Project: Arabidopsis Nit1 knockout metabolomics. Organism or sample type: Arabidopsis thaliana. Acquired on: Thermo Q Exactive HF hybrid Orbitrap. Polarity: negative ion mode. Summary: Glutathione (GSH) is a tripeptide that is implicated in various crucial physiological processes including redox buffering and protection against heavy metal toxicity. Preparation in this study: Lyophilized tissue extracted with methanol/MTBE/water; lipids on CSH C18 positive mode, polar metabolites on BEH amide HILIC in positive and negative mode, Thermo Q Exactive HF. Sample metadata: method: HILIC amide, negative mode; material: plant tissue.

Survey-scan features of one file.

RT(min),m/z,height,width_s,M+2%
10.55,213.883,3.7e5,24,-
10.55,211.946,5.1e5,19,-
10.61,168.886,7.0e5,10,-
10.61,133.013,6.4e5,12,-
10.63,112.984,5.0e5,6,-
10.69,197.852,1.5e6,66,48
10.69,195.855,1.2e6,67,-
10.69,170.832,5.2e5,31,50
10.69,168.835,3.4e5,29,-
10.70,128.034,1.6e6,8,-
10.70,101.023,9.8e5,47,-
10.70,168.886,8.4e5,7,-
10.70,240.902,6.3e5,87,-
10.70,96.968,4.5e5,8,-
10.72,112.984,4.8e5,4,-
10.76,128.034,1.6e6,4,-
10.76,112.984,5.4e5,9,-
10.79,96.969,3.6e5,3,-
10.79,96.959,3.3e5,6,-
10.88,133.013,1.2e6,16,-
10.88,112.984,5.5e5,6,-
10.94,112.985,4.3e5,2,-
10.98,133.013,1.7e6,13,-
10.98,128.034,1.6e6,14,-
11.12,128.034,1.4e6,4,-
11.15,96.969,3.7e5,2,-
11.18,133.013,1.1e6,27,-
11.18,165.040,3.5e5,122,-
11.20,112.984,5.4e5,9,-
11.25,224.871,4.8e5,88,-
11.33,96.968,3.8e5,5,-
11.39,128.034,1.7e6,14,-
11.39,96.969,3.3e5,3,-
11.40,222.874,5.7e5,89,-
11.43,128.034,1.5e6,3,-
11.43,101.023,8.9e5,5,-
11.43,112.984,6.1e5,9,-
11.49,128.034,1.5e6,2,-
11.51,190.928,5.5e5,95,-
11.51,186.897,3.1e5,101,-
11.54,112.984,5.9e5,8,-
11.55,96.968,3.4e5,2,-
11.58,146.938,4.6e5,23,-
11.62,112.984,5.7e5,9,-
11.63,101.023,9.6e5,10,-
11.66,180.973,1.0e6,36,-
11.66,178.977,6.9e5,37,-
11.67,206.972,4.8e5,40,-
11.67,154.973,3.2e5,36,-
11.68,133.013,8.1e5,4,-
11.73,101.023,8.9e5,8,-
11.75,133.013,7.6e5,4,-
11.75,128.034,1.4e6,5,-
11.75,239.904,1.2e6,84,-
11.75,112.984,5.5e5,5,-
11.75,170.883,4.7e5,99,-
11.83,242.899,3.6e5,78,-
11.84,128.034,1.4e6,5,-
11.84,133.013,8.3e5,6,-
11.84,122.893,3.1e5,109,-
11.85,112.984,5.4e5,6,-
11.91,146.938,3.5e5,5,-
11.95,128.034,1.5e6,4,-
11.97,101.023,8.4e5,6,-
11.97,112.984,5.6e5,6,-
11.97,146.938,3.3e5,18,-
12.01,133.013,8.9e5,10,-
12.03,189.857,1.5e6,164,-
12.03,275.997,3.2e5,127,-
12.03,216.877,3.6e6,107,-
12.03,195.905,2.6e6,86,-
12.03,187.860,2.4e6,163,-
12.03,168.886,1.5e6,108,-
12.03,212.884,7.4e5,104,-
12.07,112.984,5.7e5,8,-
12.11,133.013,9.0e5,7,-
12.12,128.034,1.6e6,9,-
12.16,112.984,5.4e5,4,-
12.16,128.034,1.5e6,4,-
12.19,133.013,9.1e5,8,-
12.23,128.034,1.6e6,6,-
12.23,112.984,5.9e5,13,-
12.36,128.034,1.7e6,4,-
12.40,112.984,5.5e5,4,-
12.48,133.013,9.7e5,15,-
12.51,101.023,8.1e5,3,-
12.52,128.034,1.8e6,12,-
12.55,101.023,7.8e5,4,-
12.55,112.984,5.9e5,8,-
12.59,128.034,1.5e6,3,-
12.61,128.034,1.7e6,3,-
12.62,133.013,1.0e6,6,-
12.63,245.895,3.9e5,184,-
12.65,112.984,5.4e5,5,-
12.65,133.013,1.0e6,2,-
12.68,128.034,1.6e6,3,-
12.71,112.984,5.5e5,30,-
12.71,133.013,1.1e6,5,-
12.80,101.023,7.1e5,6,-
12.84,128.034,1.7e6,11,-
12.88,101.023,7.6e5,3,-
13.00,128.034,1.8e6,7,-
13.00,101.023,7.3e5,9,-
13.01,133.013,1.0e6,13,-
13.08,128.034,1.8e6,7,-
13.10,91.002,2.1e6,204,-
13.16,112.984,5.0e5,11,-
13.20,128.034,1.7e6,3,-
13.20,133.013,1.0e6,6,-
13.28,101.023,6.6e5,3,-
13.28,128.034,1.6e6,3,-
13.31,101.023,6.3e5,3,-
13.33,128.034,1.7e6,5,-
13.33,112.985,4.4e5,1,-
13.41,128.034,1.7e6,3,-
13.41,231.943,1.3e6,111,-
13.45,243.899,9.1e5,185,-
13.45,133.013,9.0e5,5,-
13.45,101.023,6.9e5,6,-
13.46,128.034,1.8e6,5,-
13.54,101.023,5.0e5,2,-
13.56,128.034,1.8e6,4,-
13.56,101.023,6.6e5,4,-
13.56,133.013,8.2e5,5,-
13.60,112.984,4.6e5,10,-
13.61,133.013,8.2e5,3,-
13.66,128.034,1.7e6,3,-
13.66,133.013,8.1e5,3,-
13.66,316.921,6.5e5,97,-
13.66,401.899,4.3e5,92,-
13.73,128.034,1.8e6,7,-
13.73,133.013,7.7e5,7,-
13.73,101.023,6.3e5,10,-
13.73,112.984,4.4e5,18,-
13.82,101.023,5.4e5,5,-
13.85,133.013,7.6e5,6,-
13.88,101.023,5.8e5,5,-
13.91,128.034,1.9e6,4,-
13.91,100.932,3.5e5,8,-
13.96,100.932,3.9e5,2,-
13.99,128.034,1.9e6,5,-
13.99,112.984,4.1e5,5,-
14.02,100.932,4.1e5,3,-
14.04,133.013,6.5e5,4,-
14.06,112.984,4.1e5,12,-
14.06,101.023,5.3e5,5,-
14.08,128.034,1.9e6,4,-
14.10,112.985,3.7e5,3,-
14.10,100.933,4.1e5,3,-
14.14,133.013,6.0e5,8,-
14.18,101.023,5.4e5,9,-
14.19,101.023,4.3e5,3,-
14.20,128.034,1.8e6,8,-
14.22,116.927,3.1e5,7,-
14.23,112.984,3.9e5,1,-
14.25,128.034,1.8e6,1,-
14.25,116.927,3.3e5,3,-
14.30,128.034,1.9e6,4,-
14.33,128.034,1.8e6,3,-
14.34,119.946,3.9e5,2,-
14.37,133.013,6.2e5,4,-
14.37,112.984,4.6e5,18,-
14.40,115.920,3.3e5,3,-
14.41,128.034,1.9e6,6,-
14.44,133.013,6.3e5,4,-
14.50,115.920,3.8e5,2,-
14.51,128.034,1.8e6,3,-
14.52,116.927,4.8e5,19,-
14.57,101.023,3.5e5,3,-
14.57,128.034,1.9e6,3,-
14.57,119.946,6.5e5,13,-
14.57,144.922,4.2e5,15,-
14.59,112.984,4.3e5,6,-
14.63,128.034,2.0e6,6,-
14.64,119.946,7.4e5,6,-
14.66,100.932,1.6e6,7,-
14.66,133.013,6.8e5,3,-
14.67,116.927,4.9e5,7,-
14.69,144.922,5.1e5,7,-
14.71,128.034,2.0e6,2,-
14.71,119.946,7.8e5,6,-
14.71,133.013,6.7e5,2,-
14.71,116.927,4.7e5,5,-
14.76,133.013,6.6e5,2,-
14.79,133.013,6.3e5,1,-
14.80,144.922,5.3e5,7,-
14.84,128.034,1.9e6,5,-
14.85,100.932,1.6e6,1,-
14.86,144.922,5.5e5,5,-
14.92,133.013,7.1e5,8,-
14.93,128.034,2.0e6,3,-
14.99,128.034,1.8e6,1,-
14.99,133.013,6.6e5,1,-
